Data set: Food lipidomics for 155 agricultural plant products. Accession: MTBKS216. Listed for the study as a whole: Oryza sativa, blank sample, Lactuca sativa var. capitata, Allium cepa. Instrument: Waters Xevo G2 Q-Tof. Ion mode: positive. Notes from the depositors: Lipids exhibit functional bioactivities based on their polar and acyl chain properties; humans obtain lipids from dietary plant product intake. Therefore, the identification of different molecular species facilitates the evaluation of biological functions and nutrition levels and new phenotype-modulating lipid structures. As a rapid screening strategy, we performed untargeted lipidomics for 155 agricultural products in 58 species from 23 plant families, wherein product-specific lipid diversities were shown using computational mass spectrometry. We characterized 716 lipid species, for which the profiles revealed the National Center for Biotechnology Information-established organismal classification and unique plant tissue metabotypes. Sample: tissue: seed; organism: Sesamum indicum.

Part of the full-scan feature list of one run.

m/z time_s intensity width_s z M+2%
386.276 198 5.4e2 4 - -
198.159 198 3.6e2 27 - -
251.184 198 1.4e3 21 - -
429.235 199 8.0e2 4 - -
171.140 199 6.9e2 10 - -
111.092 199 3.8e2 3 - -
107.068 199 3.9e2 4 - -
163.134 199 3.7e2 6 - -
171.120 199 3.6e2 4 - -
429.256 200 6.2e2 3 - -
199.171 200 6.1e2 11 - -
130.050 201 4.5e2 3 - -
405.300 201 1.5e3 6 - -
429.375 201 1.4e3 3 - -
293.169 202 3.8e2 5 - -
800.570 202 3.8e2 5 - -
798.575 202 1.6e3 3 - -
384.370 202 1.2e3 4 - -
195.124 202 6.6e2 12 - -
401.341 202 4.2e2 4 - -
267.146 202 3.7e2 14 - -
798.563 203 1.0e3 4 - -
384.347 203 6.6e2 7 - -
355.321 203 4.8e2 3 - -
569.419 203 3.9e2 2 - -
406.305 203 5.2e2 3 - -
418.243 203 3.9e2 11 - -
182.189 205 3.8e2 6 - -
524.396 208 3.7e2 13 - -
399.396 209 5.7e2 4 - -
309.228 209 5.6e2 11 - -
259.197 209 4.5e2 10 - -
193.145 210 7.2e2 11 - -
1017.731 210 5.4e2 5 - -
436.343 210 5.2e2 14 - -
179.126 210 4.1e2 11 - -
451.351 210 3.9e2 14 - -
251.195 212 1.1e3 4 - -
293.174 212 8.5e2 13 - -
478.391 212 3.6e2 17 - -
449.356 213 1.4e3 9 - -
275.163 213 1.3e3 16 - -
478.362 213 6.5e2 17 - -
166.960 213 3.7e2 13 - -
450.361 214 1.4e3 15 - -
854.656 214 1.2e3 3 1 -
457.270 214 9.9e2 6 - -
492.380 214 5.8e2 9 - -
464.377 214 5.2e2 17 - -
102.091 214 4.7e2 10 - -
400.287 214 3.6e2 8 - -
552.421 215 8.4e2 8 - -
425.312 215 6.1e2 4 - -
859.607 215 4.4e2 7 - -
164.959 215 3.9e2 13 - -
171.135 216 7.2e2 13 - -
237.166 216 4.6e2 17 - -
405.294 217 5.9e2 14 - -
127.113 217 4.4e2 6 - -
195.119 218 8.4e2 9 - -
437.303 218 4.0e2 10 - -
850.541 219 1.0e3 5 - -
237.181 221 3.8e2 13 - -
882.512 222 1.0e3 3 - -
151.098 222 8.6e2 36 - -
489.390 222 7.2e2 6 - -
195.129 222 5.2e2 11 - -
415.367 223 8.9e2 9 - -
144.985 223 1.6e3 29 - -
488.387 223 1.3e3 6 - -
417.368 223 7.4e2 6 - -
156.118 223 4.1e2 8 - -
754.526 224 7.1e2 5 - -
139.049 224 4.6e2 7 - -
207.160 224 3.8e2 13 - -
413.268 225 7.4e2 7 - -
193.142 225 6.9e2 9 - -
195.123 225 5.8e2 14 - -
755.537 225 5.7e2 5 - -
275.168 225 4.8e2 5 - -
293.185 226 5.1e2 4 - -
114.094 226 5.0e2 22 - -
173.119 226 3.7e2 8 - -
449.336 226 9.8e2 8 - -
199.180 226 5.3e2 3 - -
228.196 227 1.3e3 33 - -
139.045 227 6.1e2 13 - -
559.463 228 5.0e2 6 - -
339.337 228 4.3e2 9 - -
956.620 229 8.7e2 4 - -
267.149 229 6.0e2 6 - -
430.369 229 5.3e2 8 - -
151.094 229 3.7e2 6 - -
413.362 230 5.4e2 12 - -
163.136 230 5.1e2 12 - -
873.486 231 1.5e3 4 1 -
861.529 232 6.3e2 7 - -
441.300 232 5.6e2 12 - -
731.542 232 4.1e2 7 - -
478.386 233 1.6e3 6 - -
400.345 233 8.5e2 7 - -
730.516 233 6.9e2 10 - -
458.418 233 6.4e2 7 - -
114.096 233 5.6e2 11 - -
187.130 233 4.7e2 6 - -
171.101 233 4.4e2 7 - -
144.982 235 1.4e3 10 - -
862.549 235 1.0e3 6 - -
434.345 235 1.0e3 9 - -
446.416 235 8.4e2 6 - -
315.256 235 5.8e2 5 - -
631.493 235 3.5e2 6 - -
469.329 236 1.6e3 5 - -
486.447 236 1.5e3 5 - -
307.194 236 1.3e3 8 - -
167.036 236 1.2e3 6 - -
193.148 236 6.6e2 20 - -
505.408 237 9.7e2 6 - -
275.166 237 4.0e2 12 - -
828.560 238 4.4e2 4 - -
414.344 239 1.2e3 5 - -
418.238 239 5.2e2 8 - -
760.519 239 4.9e2 4 - -
402.347 240 1.4e3 4 - -
964.606 240 1.2e3 4 - -
790.561 240 6.0e2 4 - -
198.159 240 5.3e2 9 - -
903.533 240 6.0e2 5 - -
429.381 240 4.6e2 11 - -
164.959 240 3.9e2 4 - -
866.575 240 3.8e2 6 - -
481.464 241 7.1e2 5 - -
384.343 241 4.4e2 13 - -
918.471 241 3.9e2 5 - -
862.516 241 3.7e2 4 - -
856.488 241 3.7e2 6 - -
820.524 241 1.4e3 4 1 25
788.567 241 1.1e3 5 - -
783.341 241 7.5e2 4 - -
784.475 241 4.5e2 6 - -
195.129 241 4.2e2 4 - -
783.433 242 1.4e3 5 - -
890.483 242 1.2e3 3 - -
783.388 242 6.4e2 5 - -
744.554 242 3.9e2 12 - -
516.424 243 1.1e3 4 - -
714.508 243 4.7e2 5 - -
267.152 243 4.5e2 4 - -
279.160 244 1.5e3 9 - -
368.360 244 5.1e2 3 - -
561.487 244 7.8e2 7 - -
485.438 244 6.3e2 8 - -
450.346 244 5.5e2 7 - -
102.093 244 4.4e2 8 - -
517.350 245 6.0e2 6 1 -
596.525 245 3.8e2 6 - -
199.167 246 5.5e2 3 - -
486.449 246 6.7e2 5 - -
237.175 246 4.2e2 14 - -
651.542 247 1.3e3 6 1 -
704.519 247 1.2e3 5 1 -
111.094 247 4.4e2 8 - -
338.347 249 7.9e2 7 - -
449.333 249 7.2e2 8 - -
139.047 249 4.6e2 9 - -
504.328 249 3.5e2 7 - -
766.563 250 1.3e3 6 - -
886.547 250 5.8e2 7 1 -
251.185 251 1.4e3 37 - -
603.534 251 1.0e3 6 - -
151.100 251 7.5e2 11 - -
421.322 251 5.6e2 11 - -
207.159 251 5.4e2 6 - -
119.094 252 7.2e2 2 - -
114.093 252 5.4e2 24 - -
199.172 252 6.5e2 3 - -
193.141 252 6.1e2 10 - -
146.981 252 5.9e2 26 - -
867.452 252 4.9e2 5 - -
796.497 253 8.9e2 4 - -
796.532 253 8.9e2 7 - -
866.470 253 6.8e2 3 - -
879.514 253 6.6e2 3 - -
797.520 254 6.2e2 9 - -
434.370 254 5.8e2 6 - -
900.501 254 5.7e2 3 - -
431.353 255 9.8e2 3 - -
822.546 256 1.4e3 8 - -
904.541 256 8.5e2 10 - -
626.532 256 6.8e2 12 - -
654.564 256 3.5e2 12 - -
581.519 258 4.7e2 12 - -
130.051 260 3.7e2 9 - -
444.407 261 1.0e3 12 - -
626.506 261 4.8e2 9 - -
267.143 261 4.2e2 10 - -
510.501 263 1.5e3 5 - -
810.596 263 1.4e3 5 1 -
371.312 263 8.0e2 8 - -
118.076 263 4.8e2 9 - -
144.984 264 1.4e3 14 - -
309.231 264 7.0e2 7 - -
185.116 264 4.2e2 18 - -
102.094 264 3.9e2 7 - -
421.320 265 4.4e2 15 - -
167.034 266 6.5e2 7 - -
207.162 266 4.5e2 14 - -
432.419 268 1.4e3 5 - -
228.199 268 1.1e3 11 - -
846.802 268 5.6e2 7 - -
444.388 268 5.5e2 5 - -
658.517 268 5.1e2 9 - -
476.391 268 4.6e2 6 - -
428.379 268 7.4e2 13 - -
114.089 268 6.5e2 7 - -
732.553 269 1.5e3 7 1 -
228.196 269 1.4e3 30 - -
393.290 269 7.3e2 13 - -
881.533 269 5.9e2 6 - -
730.527 269 5.0e2 4 - -
428.384 269 5.0e2 11 - -
761.457 269 9.0e2 4 - -
819.638 269 7.6e2 4 - -
199.167 269 6.1e2 11 - -
139.043 269 4.7e2 5 - -
818.653 270 1.4e3 4 - -
399.341 270 9.9e2 9 - -
902.529 270 7.6e2 3 1 -
195.122 270 5.2e2 30 - -
760.817 270 3.6e2 4 - -
142.124 272 4.7e2 7 - -
824.552 272 9.4e2 6 - -
279.162 272 7.9e2 5 - -
894.493 272 7.7e2 7 - -
441.299 272 4.9e2 6 - -
207.167 272 4.6e2 7 - -
809.078 273 5.3e2 5 - -
866.540 273 5.2e2 7 - -
758.571 274 1.6e3 11 - -
536.167 274 1.4e3 6 - -
740.531 274 1.2e3 7 - -
906.534 274 7.6e2 6 - -
477.378 274 6.7e2 5 - -
384.345 274 4.4e2 4 - -
787.757 275 1.2e3 6 - -
550.637 275 8.6e2 5 - -
798.596 275 6.8e2 5 - -
911.486 275 4.3e2 7 - -
824.565 277 7.2e2 6 - -
825.554 277 5.4e2 8 - -
928.519 277 4.9e2 5 - -
477.366 277 5.5e2 2 - -
167.035 277 4.2e2 8 - -
895.499 277 3.9e2 4 - -
800.595 277 3.6e2 6 - -
790.614 278 1.2e3 9 - -
576.498 278 1.1e3 3 - -
787.461 278 8.4e2 5 - -
237.165 278 6.8e2 5 - -
164.960 278 5.4e2 5 - -
607.499 278 1.0e3 2 - -
782.561 278 9.3e2 2 - -
139.051 278 8.5e2 5 - -
151.096 278 7.5e2 11 - -
718.523 279 1.2e3 2 - -
444.401 279 6.8e2 3 - -
293.209 279 5.9e2 4 - -
226.179 279 5.6e2 18 - -
195.127 279 4.9e2 16 - -
772.634 279 6.1e2 5 - -
794.606 279 4.8e2 5 - -
777.617 279 4.0e2 5 - -
393.287 279 3.6e2 5 - -
809.579 280 1.0e3 3 - -
790.578 280 5.6e2 3 - -
418.240 280 4.0e2 4 - -
371.316 281 1.2e3 11 - -
808.597 281 1.2e3 4 - -
103.113 281 6.6e2 35 - -
654.561 281 6.2e2 8 - -
752.610 281 5.8e2 6 1 -
776.617 281 7.5e2 3 - -
433.323 281 7.4e2 4 - -
146.981 281 6.9e2 26 - -
786.490 281 4.1e2 3 - -
156.115 281 4.1e2 9 - -
774.600 282 1.6e3 6 1 -
399.346 282 1.6e3 30 - -
129.103 282 1.5e3 32 - -
166.962 282 3.8e2 6 - -
586.518 283 9.8e2 4 - -
279.162 283 9.3e2 7 - -
785.576 283 8.5e2 7 - -
782.575 283 6.1e2 5 - -
267.145 283 5.7e2 8 - -
646.551 283 4.2e2 5 - -
111.092 284 5.6e2 4 - -
293.178 284 5.2e2 6 - -
251.182 284 1.1e3 9 - -
413.267 284 5.4e2 7 - -
758.589 285 8.7e2 7 - -
616.509 285 5.6e2 5 - -
637.482 286 1.5e3 5 - -
597.484 286 6.0e2 3 - -
228.198 286 1.4e3 15 - -
673.556 286 7.6e2 5 1 -
418.242 286 6.6e2 7 - -
427.376 287 1.5e3 6 1 -
420.322 287 1.4e3 5 - -
582.520 287 7.0e2 8 - -
117.091 287 5.1e2 5 - -
157.137 287 4.6e2 5 - -
413.259 287 4.2e2 5 - -
785.562 287 3.7e2 8 - -
784.576 288 9.6e2 14 - -
102.094 288 4.2e2 4 - -
151.099 289 8.6e2 6 - -
393.295 289 6.0e2 7 - -
449.345 289 5.2e2 12 - -
568.580 289 1.0e3 4 - -
762.600 289 8.2e2 5 - -
582.579 289 7.1e2 3 - -
237.169 289 5.1e2 9 - -
182.193 289 3.8e2 3 - -
582.509 290 1.6e3 3 - -
816.564 290 1.1e3 6 1 -
1075.056 290 7.6e2 3 - -
800.618 290 5.8e2 9 - -
275.259 290 3.6e2 6 - -
801.621 291 5.4e2 6 - -
560.508 291 1.1e3 3 - -
413.271 291 6.2e2 5 - -
102.091 291 4.8e2 7 - -
130.054 291 4.2e2 7 - -
684.671 291 3.9e2 3 - -
144.984 292 1.4e3 27 - -
816.555 293 8.5e2 5 - -
686.561 293 7.9e2 7 - -
167.033 293 6.3e2 9 - -
758.580 293 5.8e2 3 - -
817.592 293 4.6e2 5 - -
786.616 294 1.4e3 3 - -
786.580 294 1.4e3 3 - -
758.554 294 8.8e2 3 - -
193.144 294 8.7e2 3 - -
761.584 294 5.3e2 2 - -
687.547 294 3.8e2 7 - -
267.141 294 6.3e2 6 - -
195.120 294 5.5e2 4 - -
578.515 294 5.4e2 12 - -
561.481 294 4.7e2 7 - -
908.547 294 4.2e2 4 1 -
226.179 294 4.1e2 21 - -
761.599 294 3.9e2 4 - -
207.155 295 6.8e2 2 - -
613.484 295 1.1e3 4 - -
371.314 295 7.0e2 7 - -
573.483 295 6.1e2 6 - -
573.506 295 4.6e2 6 - -
792.640 295 4.6e2 6 - -
614.480 295 4.6e2 4 - -
103.958 295 4.3e2 2 - -
574.490 295 4.3e2 4 - -
195.126 296 6.8e2 3 - -
164.963 296 4.5e2 8 - -
102.095 296 3.6e2 9 - -
171.152 297 1.5e3 10 - -
759.588 297 3.9e2 6 - -
760.568 298 1.0e3 7 - -
658.469 298 8.7e2 6 - -
706.575 298 8.3e2 9 - -
764.638 298 3.7e2 11 - -
427.385 299 1.5e3 9 - -
193.147 299 6.4e2 13 - -
123.935 299 4.7e2 5 - -
280.232 299 4.3e2 8 - -
697.447 300 4.1e2 9 - -
708.574 302 9.5e2 9 - -
558.515 302 8.2e2 9 - -
444.407 302 7.6e2 33 - -
722.591 302 7.3e2 8 - -
163.134 302 4.6e2 15 - -
141.128 302 3.8e2 13 - -
433.337 302 3.5e2 14 - -
690.569 303 1.1e3 12 1 -
635.685 303 9.7e2 7 - -
751.622 303 9.4e2 12 - -
678.574 303 8.0e2 8 - -
776.411 303 5.4e2 8 - -
716.618 303 4.7e2 10 - -
661.542 303 3.9e2 10 - -
726.394 303 3.7e2 10 - -
624.520 305 8.0e2 9 - -
782.565 305 7.3e2 8 - -
612.191 305 6.0e2 7 - -
714.580 305 4.0e2 11 1 -
393.299 307 9.0e2 10 - -
700.581 307 6.1e2 10 - -
338.339 308 5.7e2 4 - -
798.649 308 1.0e3 3 1 -
